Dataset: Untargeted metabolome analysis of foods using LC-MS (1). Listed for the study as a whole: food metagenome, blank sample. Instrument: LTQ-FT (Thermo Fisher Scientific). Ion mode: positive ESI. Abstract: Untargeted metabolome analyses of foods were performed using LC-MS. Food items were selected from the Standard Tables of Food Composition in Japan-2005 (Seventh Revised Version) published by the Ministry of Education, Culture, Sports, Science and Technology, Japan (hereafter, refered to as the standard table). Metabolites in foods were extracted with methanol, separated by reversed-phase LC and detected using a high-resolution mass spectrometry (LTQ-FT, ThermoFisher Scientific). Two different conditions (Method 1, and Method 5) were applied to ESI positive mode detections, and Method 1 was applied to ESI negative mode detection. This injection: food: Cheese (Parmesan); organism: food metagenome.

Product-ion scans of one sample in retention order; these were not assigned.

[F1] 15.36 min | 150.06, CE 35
(132.88 10000)
(103.91 3000)

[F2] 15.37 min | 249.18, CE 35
(232.08 1917)
(230.96 10000)
(219.36 392)
(212.99 528)
(207.98 1614)
(204.03 404)
(202.83 778)
(193.06 475)
(191.06 1897)
(189.05 514)
(185.56 571)
(175.06 745)
(173.07 7544)
(172.45 880)
(160.20 784)
(158.87 498)
(150.16 388)
(148.01 585)
(144.08 526)
(133.02 1458)
(132.10 1620)
(120.23 878)
(118.03 2297)
(114.69 1581)

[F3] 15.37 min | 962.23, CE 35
(926.04 5288)
(924.06 2549)
(917.39 1665)
(895.81 2209)
(869.93 5713)
(858.15 3147)
(846.13 3379)
(813.01 6509)
(727.84 2007)
(719.46 10000)
(714.91 944)
(611.87 1587)

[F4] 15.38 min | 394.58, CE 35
(378.24 1070)
(377.07 1022)
(376.15 5542)
(374.01 2395)
(364.17 1588)
(359.26 10000)
(358.41 1758)
(357.14 2338)
(349.22 3303)
(347.98 6440)
(337.14 1331)
(334.36 1290)
(333.28 1365)
(331.00 2510)
(330.11 1866)
(327.07 1119)
(322.01 1239)
(307.51 1188)
(305.31 2612)
(303.80 3501)
(303.03 1974)
(299.95 1588)
(277.31 1581)
(265.05 3232)
(264.20 1387)
(263.41 2373)
(248.06 1316)
(243.20 1130)

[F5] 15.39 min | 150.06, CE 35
(132.90 10000)
(103.88 3110)

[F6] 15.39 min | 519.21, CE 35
(501.37 6089)
(483.05 4412)
(473.00 4766)
(461.38 4355)
(460.16 1519)
(459.17 3987)
(451.15 837)
(447.22 3684)
(429.27 3462)
(421.41 3425)
(404.12 1532)
(403.25 10000)
(402.10 3132)
(401.18 1404)
(390.40 757)
(389.23 3196)
(388.08 1625)
(387.36 3706)
(386.17 939)
(380.26 716)
(376.44 3201)
(372.15 3450)
(368.21 4297)
(316.09 693)
(313.32 1013)
(298.35 1119)
(280.92 2200)
(177.54 975)

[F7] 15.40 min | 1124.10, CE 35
(1066.26 10000)
(1058.85 2047)
(1001.24 2339)
(989.91 2430)
(943.69 2844)
(891.48 3372)
(828.13 1026)

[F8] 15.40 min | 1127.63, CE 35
(1091.31 10000)
(1067.33 8154)
(1008.73 7642)
(808.70 3733)
(672.36 8164)
(631.30 5874)
(351.26 4651)

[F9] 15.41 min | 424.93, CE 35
(416.36 2783)
(409.89 1042)
(408.42 1476)
(407.13 1871)
(406.30 1781)
(394.41 1442)
(389.20 1833)
(380.75 2629)
(379.21 1060)
(367.22 5308)
(365.25 3406)
(334.20 2323)
(324.95 2024)
(310.12 1169)
(309.10 2153)
(308.17 851)
(307.08 7715)
(304.14 1101)
(293.39 3018)
(292.67 966)
(288.36 10000)
(279.51 957)
(278.55 970)
(274.31 1615)
(271.83 1624)
(270.23 1727)
(208.41 967)
(193.85 1595)

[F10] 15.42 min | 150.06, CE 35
(132.92 10000)
(103.98 2998)

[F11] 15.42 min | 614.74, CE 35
(596.39 5981)
(594.24 3445)
(578.14 5498)
(556.47 1191)
(555.87 1472)
(546.22 1208)
(533.97 1013)
(523.94 1984)
(521.92 2452)
(499.07 10000)
(498.10 7515)
(497.14 8594)
(496.16 1547)
(485.62 1890)
(484.37 4666)
(480.93 1224)
(480.00 1609)
(479.39 1703)
(469.24 3274)
(463.91 2827)
(462.05 1121)
(449.17 1752)
(428.09 1927)
(422.45 1232)
(403.33 2844)
(401.44 1584)
(353.26 1437)
(270.25 2302)

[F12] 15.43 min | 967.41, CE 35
(967.45 2344)
(938.25 1688)
(930.82 1086)
(908.92 2539)
(903.10 514)
(892.36 8242)
(886.22 3530)
(885.29 770)
(879.52 1680)
(863.60 2866)
(851.79 10000)
(847.12 1300)
(838.03 665)
(816.29 981)
(760.02 1047)
(725.42 2150)
(700.88 3406)
(677.88 2012)
(676.21 1086)
(674.40 991)
(649.75 2074)
(612.91 1302)
(529.86 514)
(435.50 2200)
(319.82 638)
(318.45 643)

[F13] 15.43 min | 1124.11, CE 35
(1124.14 1897)
(1105.53 10000)
(1034.35 1696)
(962.86 2098)
(953.82 3347)
(890.61 1583)

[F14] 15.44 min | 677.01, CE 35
(641.11 3062)
(640.13 904)
(586.31 1624)
(567.93 3135)
(560.72 4438)
(559.24 10000)
(548.96 1605)
(539.25 1255)
(530.06 906)
(527.13 679)
(524.43 1708)
(510.38 1539)
(509.37 755)
(499.21 2185)
(463.44 1057)
(445.38 753)
(421.31 537)
(399.54 1836)
(397.01 756)
(349.06 853)

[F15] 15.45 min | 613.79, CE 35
(553.09 9492)
(546.15 1732)
(500.50 2888)
(498.18 10000)
(482.32 4861)
(456.30 1581)
(381.11 1437)
(366.54 842)

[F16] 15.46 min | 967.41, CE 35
(930.90 1168)
(920.65 2328)
(893.93 3801)
(883.49 2455)
(876.95 1038)
(873.32 6050)
(868.48 8184)
(852.77 4045)
(849.11 10000)
(836.05 5332)
(833.14 3279)
(827.51 3066)
(813.35 3853)
(790.23 4705)
(753.63 880)
(705.03 1531)
(695.69 4685)

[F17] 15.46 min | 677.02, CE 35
(659.14 5415)
(658.52 4968)
(657.69 6729)
(642.58 2585)
(641.40 5278)
(640.62 10000)
(630.90 5444)
(626.79 2467)
(619.20 5122)
(586.85 3958)
(570.98 5303)
(565.89 2678)
(560.70 9253)
(559.87 6958)
(557.28 2465)
(547.34 5371)
(546.36 5972)
(528.47 2566)
(527.13 4285)
(526.43 8291)
(504.32 3230)
(496.38 2244)
(481.30 2476)
(472.51 3381)
(465.28 3555)
(462.25 2939)
(449.18 2217)
(446.01 2551)

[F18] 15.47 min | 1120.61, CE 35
(1101.14 10000)
(1066.07 9863)
(999.89 7520)
(877.85 4116)

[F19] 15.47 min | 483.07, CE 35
(466.22 3101)
(465.13 5693)
(448.33 1343)
(446.98 10000)
(445.07 2207)
(442.10 1385)
(426.07 1562)
(425.08 2028)
(423.11 1847)
(415.19 2452)
(401.18 1642)
(394.96 1387)
(368.24 1385)
(367.08 3694)
(365.70 2042)
(364.97 4150)
(354.95 1921)
(354.10 5908)
(353.21 4014)
(352.37 3064)
(351.29 3323)
(336.28 1422)
(334.20 3516)
(332.18 1731)
(329.35 2510)
(313.21 2207)
(292.38 2373)
(291.05 1736)

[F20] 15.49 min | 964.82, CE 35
(906.40 10000)
(880.67 7090)
(861.87 563)
(837.15 2059)
(812.16 778)
(773.22 1921)
(731.20 937)
(435.12 563)
(305.65 6973)

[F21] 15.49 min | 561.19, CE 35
(544.22 696)
(543.34 6777)
(525.23 546)
(515.18 470)
(503.17 814)
(493.15 449)
(490.37 307)
(489.29 1315)
(486.21 398)
(473.32 401)
(471.29 1578)
(460.27 2410)
(445.21 334)
(442.99 331)
(430.14 541)
(414.48 494)
(412.04 463)
(405.19 350)
(401.24 359)
(389.14 317)
(358.17 303)
(340.21 10000)
(313.17 564)
(250.15 592)

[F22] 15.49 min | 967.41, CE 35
(930.81 5029)
(837.82 10000)

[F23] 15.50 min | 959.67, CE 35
(945.28 10000)
(942.13 1132)
(912.46 2773)
(901.25 4753)
(899.97 5024)
(894.01 3254)
(888.11 2849)
(885.04 1420)
(870.05 1227)
(842.93 4990)
(840.59 3081)
(829.88 2898)
(808.88 5801)
(782.78 1099)
(769.35 4529)
(677.73 2025)
(630.62 8311)
(615.32 2993)

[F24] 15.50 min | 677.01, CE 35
(659.63 2146)
(641.15 5547)
(638.56 3027)
(630.90 1979)
(630.27 1718)
(620.92 2129)
(619.19 1827)
(611.44 2361)
(587.35 1525)
(561.20 2676)
(560.53 3774)
(559.30 1503)
(558.47 10000)
(557.08 1188)
(548.27 2910)
(547.14 1421)
(546.11 2336)
(545.12 5190)
(531.82 2759)
(527.82 1267)
(527.07 5029)
(511.11 2195)
(501.08 6685)
(499.29 1443)
(488.96 1793)
(468.40 1984)
(439.57 1683)
(343.26 2563)

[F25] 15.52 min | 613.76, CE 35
(578.16 3774)
(577.02 3467)
(575.55 1752)
(569.44 2549)
(568.73 1139)
(568.12 802)
(567.25 803)
(555.24 1847)
(553.37 3318)
(547.92 3628)
(531.23 1488)
(528.97 1462)
(525.48 1118)
(522.89 667)
(513.57 743)
(498.09 10000)
(497.00 5439)
(495.98 6953)
(495.01 6963)
(482.15 3186)
(477.10 1824)
(466.47 1615)
(459.21 2424)
(439.41 1133)
(420.97 1239)
(406.11 9575)
(177.28 6899)

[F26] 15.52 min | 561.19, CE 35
(544.23 507)
(543.42 6382)
(525.37 903)
(515.31 535)
(489.30 1160)
(471.24 653)
(460.25 1306)
(445.08 523)
(443.07 382)
(438.54 970)
(432.21 522)
(429.01 330)
(405.81 490)
(358.13 408)
(340.19 10000)
(305.15 544)
(267.95 318)
(250.02 512)
(244.15 499)

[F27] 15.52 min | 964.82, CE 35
(947.19 1980)
(930.75 4622)
(928.18 3923)
(926.20 3689)
(899.64 3003)
(893.19 3948)
(846.95 3005)
(839.21 1237)
(834.97 4573)
(833.12 2118)
(818.69 3557)
(818.05 3225)
(814.96 6348)
(803.07 2155)
(797.85 4324)
(731.03 10000)

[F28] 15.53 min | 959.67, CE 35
(828.23 10000)

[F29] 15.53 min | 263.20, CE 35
(254.65 725)
(246.16 1691)
(245.13 7578)
(234.96 1857)
(227.05 1107)
(224.95 596)
(221.97 10000)
(220.05 1787)
(219.25 1677)
(217.10 1162)
(216.40 1852)
(206.96 1638)
(205.25 394)
(202.51 720)
(201.14 1311)
(198.99 1271)
(194.91 1846)
(191.10 624)
(174.03 587)
(172.92 343)
(166.05 1105)
(150.20 352)
(135.86 852)
(131.98 5044)
(130.99 427)
(124.91 331)
(116.23 483)
(114.99 1071)

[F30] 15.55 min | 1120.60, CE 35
(1045.79 4639)
(1029.73 2827)
(1013.54 7124)
(1001.86 4285)
(989.85 5405)
(973.70 10000)
(971.02 1509)
(829.64 7173)
(567.74 1167)

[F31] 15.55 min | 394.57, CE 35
(377.02 6191)
(363.60 3135)
(359.15 5537)
(349.77 3914)
(348.06 3633)
(330.24 4231)
(327.29 2277)
(322.06 4175)
(306.31 10000)
(291.12 797)
(278.35 3926)
(265.14 2233)
(263.14 2366)
(248.41 812)
(220.10 1139)
(132.84 2368)

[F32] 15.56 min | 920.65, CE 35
(903.17 5643)
(902.20 5956)
(802.05 5504)
(797.33 4203)
(740.31 5750)
(721.30 4545)
(707.30 10000)
(657.48 3459)
(596.33 7943)
(532.49 5684)

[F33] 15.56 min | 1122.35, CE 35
(1122.05 6113)
(1103.80 4175)
(1086.09 3682)
(1076.14 2109)
(1024.29 1113)
(991.28 6631)
(990.12 10000)
(970.01 541)
(890.94 1067)
(890.17 1747)
(878.06 1750)
(790.23 4087)
(767.03 765)
(692.11 2749)
(491.92 1405)

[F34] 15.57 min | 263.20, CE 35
(253.53 1193)
(246.11 3274)
(245.09 6763)
(239.71 316)
(235.14 1791)
(233.19 973)
(227.00 319)
(222.01 10000)
(220.48 421)
(218.72 664)
(216.95 3264)
(203.20 533)
(201.08 981)
(199.87 636)
(198.94 1073)
(194.13 349)
(191.06 1667)
(188.98 369)
(172.99 1166)
(165.95 1372)
(160.05 587)
(152.67 384)
(134.97 549)
(134.05 1039)
(132.15 2688)
(121.03 550)

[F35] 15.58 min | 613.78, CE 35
(576.73 5996)
(568.04 10000)
(556.04 4346)
(546.39 2153)
(533.32 1635)
(509.36 836)
(498.02 3210)
(497.39 6938)
(487.17 3015)
(482.80 4294)
(469.82 2637)
(464.43 3750)
(462.59 1245)
(460.59 2507)
(427.22 1138)
(423.49 2257)
(271.97 1788)
(188.52 835)
(160.53 1692)

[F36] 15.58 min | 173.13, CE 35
(144.94 852)
(131.81 10000)
(128.31 307)
(127.01 974)
(115.97 637)
(85.97 309)
(69.94 307)

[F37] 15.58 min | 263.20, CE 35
(263.22 436)
(246.22 1620)
(245.19 8677)
(234.78 611)
(233.16 598)
(227.90 1175)
(227.16 701)
(221.96 10000)
(219.13 875)
(216.98 2927)
(208.15 976)
(205.13 1226)
(203.00 603)
(201.06 2075)
(199.03 4421)
(192.19 732)
(191.16 1626)
(189.13 1024)
(174.28 825)
(168.18 882)
(166.06 2164)
(165.13 984)
(157.00 610)
(135.08 1655)
(133.98 899)
(133.13 417)
(132.00 2832)
(129.14 463)

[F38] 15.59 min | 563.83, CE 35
(545.29 6387)
(528.40 2549)
(527.52 5449)
(525.95 4854)
(525.16 10000)
(517.10 3145)
(488.23 4131)
(484.10 2590)
(474.12 2144)
(448.11 3933)
(447.14 3064)
(434.24 2155)
(430.87 3989)
(416.90 1917)
(414.32 6206)
(413.24 3132)
(388.90 6104)
(374.18 1714)
(361.25 1771)
(360.45 2057)
(342.10 1573)
(340.32 2832)
(301.93 1671)
(225.86 895)

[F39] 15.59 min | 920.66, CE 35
(920.51 3262)
(902.59 10000)
(803.20 2837)
(712.13 6621)
(657.92 2532)
(627.94 1157)
(620.17 7212)
(546.31 1505)
(411.72 1649)
(390.77 2529)

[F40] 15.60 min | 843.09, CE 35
(807.15 3584)
(779.53 3840)
(776.81 7056)
(737.89 3384)
(727.00 10000)
(716.88 7026)
(713.16 5273)
(538.42 5347)
(499.11 1719)
(463.82 3757)

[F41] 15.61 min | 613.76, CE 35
(597.26 2893)
(595.82 2277)
(595.17 1021)
(567.15 5186)
(554.90 2727)
(535.30 2307)
(496.35 10000)
(482.93 2458)
(480.46 4143)
(472.28 1520)
(468.21 4375)
(464.87 1719)
(433.28 2561)
(428.65 6299)
(427.51 1914)
(399.82 1016)
(395.21 1611)

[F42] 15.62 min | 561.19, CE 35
(544.31 503)
(543.35 7119)
(524.93 672)
(522.95 467)
(515.12 573)
(503.07 476)
(489.47 2007)
(488.77 461)
(471.34 2020)
(460.13 1954)
(445.05 333)
(443.35 509)
(433.23 335)
(428.91 343)
(412.13 421)
(358.24 541)
(341.53 431)
(340.19 10000)
(314.27 327)
(249.98 770)
(244.12 1064)

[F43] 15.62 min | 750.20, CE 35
(749.96 8486)
(732.11 4478)
(730.99 2383)
(726.42 10000)
(713.93 7314)
(711.90 2473)
(709.17 2368)
(703.82 2024)
(689.98 1517)
(685.22 3091)
(663.54 2184)
(635.11 7007)
(634.33 8872)
(632.31 3088)
(630.22 1488)
(628.92 1819)
(621.17 2527)
(620.30 3669)
(618.78 2026)
(616.27 5459)
(603.92 7910)
(596.95 3127)
(576.39 2979)
(541.26 1434)
(514.20 1868)
(478.26 1598)
(449.26 3833)
(384.31 4248)

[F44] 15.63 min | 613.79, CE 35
(577.12 6855)
(567.06 2783)
(556.02 10000)
(555.25 9917)
(539.35 1951)
(533.30 6953)
(525.52 6021)
(524.11 7061)
(508.14 4451)
(495.93 2578)
(482.21 3408)
(462.20 3208)
(460.78 3513)
(449.06 8940)
(439.08 2993)
(426.97 6113)
(403.52 4355)
(394.90 3179)
(373.89 5239)
(333.17 2576)
(323.21 5068)

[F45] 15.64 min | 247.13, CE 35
(230.07 6260)
(229.06 1274)
(201.07 508)
(184.07 338)
(117.95 10000)
(71.95 523)

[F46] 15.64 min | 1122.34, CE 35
(1047.36 10000)
(1006.46 1681)
(991.45 3040)
(889.78 1689)
(878.02 3889)
(778.19 2632)
(546.57 3433)
(345.38 1469)

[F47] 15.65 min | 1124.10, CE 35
(1123.89 9136)
(1002.41 10000)
(995.18 1506)
(884.21 2070)
(878.94 2798)
(385.00 2001)

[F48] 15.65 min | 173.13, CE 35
(163.78 332)
(155.98 401)
(155.07 7852)
(152.38 672)
(145.19 2352)
(142.92 303)
(141.43 974)
(131.84 10000)
(130.02 715)
(127.01 3066)
(126.07 1755)
(115.94 4060)
(113.80 401)
(110.95 1011)
(95.27 382)
(69.59 364)

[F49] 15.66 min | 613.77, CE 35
(596.02 1805)
(588.87 894)
(578.35 1378)
(577.25 5054)
(575.98 2573)
(575.22 6860)
(569.05 1440)
(567.20 1243)
(566.27 934)
(555.99 2878)
(555.08 3364)
(554.29 1824)
(548.16 1498)
(545.89 1271)
(498.32 2350)
(497.26 10000)
(495.45 7324)
(484.27 1881)
(483.21 1123)
(482.13 4490)
(464.02 3479)
(463.11 1388)
(462.22 867)
(436.11 1616)
(427.36 1233)
(424.51 1504)
(404.60 940)
(314.23 872)

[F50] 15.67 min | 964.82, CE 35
(946.07 4224)
(940.36 7012)
(929.53 4487)
(927.84 6743)
(906.94 9663)
(899.17 10000)
(896.40 4114)
(818.76 5840)
(801.12 2693)
(639.50 4031)
(403.36 7163)
(366.78 8516)

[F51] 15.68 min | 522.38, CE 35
(513.00 1650)
(505.12 1499)
(487.14 928)
(486.04 3452)
(483.98 4482)
(476.05 726)
(471.41 1025)
(468.21 845)
(464.96 853)
(464.25 2810)
(463.37 2488)
(462.21 2457)
(460.06 2205)
(459.18 1404)
(454.39 2125)
(453.76 2059)
(432.11 4397)
(419.34 1165)
(405.50 899)
(404.67 1423)
(392.53 806)
(391.06 10000)
(376.13 2396)
(375.23 713)
(371.26 1239)
(368.25 1815)
(232.30 767)
(190.88 670)
